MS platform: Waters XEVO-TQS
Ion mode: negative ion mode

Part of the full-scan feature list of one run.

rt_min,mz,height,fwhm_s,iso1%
16.53,280.839,5.1e6,50,-
16.53,196.466,4.4e6,55,-
16.57,233.084,1.3e7,61,-
16.57,232.507,1.1e7,53,-
16.57,256.641,9.9e6,55,-
16.57,233.276,5.3e6,79,-
16.57,154.470,5.2e6,37,-
16.57,172.395,4.3e6,55,-
16.57,220.792,4.3e6,16,-
16.57,220.856,4.3e6,26,-
16.62,292.874,1.1e7,158,-
16.62,293.066,9.9e6,245,-
16.62,196.978,9.5e6,66,-
16.62,292.746,8.7e6,163,-
16.62,292.682,8.0e6,100,-
16.62,314.830,6.7e6,47,-
16.62,314.958,6.3e6,50,-
16.62,140.642,5.1e6,18,-
16.62,292.426,4.7e6,24,-
16.62,314.702,4.4e6,82,-
16.66,232.763,1.9e7,34,-
16.66,233.020,1.5e7,45,-
16.66,232.828,1.5e7,53,-
16.66,293.130,9.4e6,150,-
16.66,292.810,9.0e6,250,-
16.66,314.446,5.9e6,40,-
16.66,281.031,5.9e6,258,-
16.66,314.894,5.8e6,66,-
16.66,257.281,5.3e6,126,-
16.66,315.150,5.2e6,45,-
16.66,338.515,5.0e6,24,-
16.66,257.346,4.5e6,103,-
16.66,234.684,4.3e6,55,-
16.71,232.956,1.5e7,66,-
16.71,232.635,1.4e7,50,-
16.71,232.571,1.3e7,61,-
16.71,338.835,9.0e6,245,-
16.71,257.218,7.0e6,29,-
16.71,292.490,6.5e6,45,-
16.71,281.159,6.2e6,198,-
